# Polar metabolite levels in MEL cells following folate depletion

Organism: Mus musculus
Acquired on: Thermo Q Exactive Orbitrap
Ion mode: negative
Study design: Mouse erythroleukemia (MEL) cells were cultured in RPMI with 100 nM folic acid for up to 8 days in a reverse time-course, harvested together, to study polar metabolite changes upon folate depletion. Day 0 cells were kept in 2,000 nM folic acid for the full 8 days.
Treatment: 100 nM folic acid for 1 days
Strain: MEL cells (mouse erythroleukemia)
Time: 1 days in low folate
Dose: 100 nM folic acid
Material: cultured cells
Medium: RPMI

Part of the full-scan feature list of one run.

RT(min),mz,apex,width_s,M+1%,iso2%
9.19,119.035,5.5e5,39,-,-
9.23,100.986,8.3e5,18,-,-
9.23,165.020,6.1e5,25,-,-
9.27,662.105,9.9e6,11,23,7
9.27,94.981,7.5e6,20,-,-
9.27,540.055,3.8e6,11,16,-
9.27,189.005,1.3e6,36,-,-
9.27,294.030,1.0e6,14,-,-
9.27,698.084,9.8e5,11,32,33
9.31,145.062,3.4e7,9,7,1
9.31,127.052,1.5e6,11,-,-
9.31,167.044,7.8e5,9,-,-
9.34,129.020,1.3e7,45,-,-
9.34,838.142,4.3e6,11,26,-
9.34,375.039,3.2e6,14,-,-
9.34,218.067,1.5e6,11,-,-
9.34,368.057,1.4e6,11,-,-
9.34,393.049,9.9e5,9,-,-
9.38,115.004,2.7e7,7,-,-
9.38,71.014,1.4e6,25,-,-
9.42,87.009,9.4e6,9,-,-
9.42,174.946,3.7e6,11,-,-
9.46,373.040,1.6e7,25,-,-
9.46,173.957,2.8e6,16,-,-
9.46,176.103,2.6e6,23,-,-
9.46,565.038,1.5e6,7,-,-
9.46,131.035,1.1e6,29,-,-
9.46,549.059,9.9e5,9,-,-
9.50,175.015,1.6e7,14,-,-
9.50,175.101,1.0e7,23,-,-
9.50,174.963,1.0e7,16,-,-
9.50,175.010,6.0e6,18,-,-
9.50,175.085,5.5e6,9,-,-
9.50,351.080,2.7e6,16,-,-
9.50,86.001,1.7e6,14,-,-
9.53,351.058,4.1e8,23,14,3
9.53,175.017,4.5e7,16,-,-
9.53,174.018,1.4e7,29,-,-
9.53,175.038,1.1e7,16,-,-
9.53,131.046,5.8e6,9,-,-
9.53,113.025,5.2e6,25,-,-
9.53,71.014,2.8e6,9,-,-
9.53,374.043,2.8e6,27,-,-
9.53,211.002,2.5e6,29,-,-
9.53,85.030,2.0e6,75,-,-
9.53,105.020,9.4e5,14,-,-
9.57,175.025,5.7e9,23,7,1
9.57,87.009,1.3e7,9,-,-
9.57,375.004,2.1e6,14,-,-
9.57,253.003,1.6e6,23,-,-
9.61,115.004,7.9e7,16,6,-
9.61,175.033,3.9e7,23,-,-
9.61,175.032,2.7e7,23,-,-
9.61,175.040,6.1e6,23,-,-
9.61,389.014,1.8e6,23,-,-
9.61,350.050,1.8e6,27,-,-
9.65,175.018,3.6e7,23,-,-
9.65,174.965,7.8e6,9,-,-
9.68,359.044,2.6e7,48,16,-
9.68,358.047,7.4e6,48,-,-
9.68,127.004,5.6e6,25,-,-
9.68,173.958,2.0e6,9,-,-
9.68,175.079,1.9e6,9,-,-
9.70,504.092,1.8e6,11,8,-
9.72,306.077,1.3e8,14,12,3
9.72,152.535,6.7e6,14,-,-
9.72,482.110,5.3e6,11,14,-
9.72,309.081,3.3e6,11,-,-
9.76,128.036,8.6e6,16,-,-
9.76,105.020,1.2e6,41,-,-
9.80,534.124,1.4e7,11,20,7
9.80,94.981,6.6e6,14,-,-
9.80,174.949,4.3e6,9,-,-
9.80,665.179,2.1e6,9,29,-
9.80,390.082,1.6e6,9,-,-
9.80,197.007,1.4e6,34,-,-
9.83,358.092,4.5e6,14,10,-
9.83,214.049,2.1e6,11,-,-
9.83,122.986,1.4e6,16,-,-
9.83,74.025,1.1e6,14,-,-
9.83,78.959,1.1e6,11,-,-
9.83,489.144,8.5e5,9,-,-
9.83,110.985,7.4e5,9,-,-
9.87,128.036,1.9e7,9,5,-
9.87,244.060,1.9e7,16,6,1
9.87,96.970,1.3e7,14,-,-
9.87,182.059,1.0e7,14,5,-
9.87,102.056,7.7e6,9,4,-
9.87,329.113,7.4e6,11,11,-
9.87,505.145,2.5e6,8,21,-
9.87,152.060,1.9e6,11,-,-
9.87,146.051,1.6e6,9,-,-
9.87,146.040,1.6e6,9,-,-
9.87,168.043,1.3e6,14,-,-
9.87,717.194,1.1e6,9,-,-
9.87,201.022,1.0e6,27,-,-
9.87,218.036,7.9e5,14,-,-
9.87,145.988,6.6e5,9,-,-
9.91,146.046,2.9e8,14,6,1
9.91,344.061,2.1e6,14,-,-
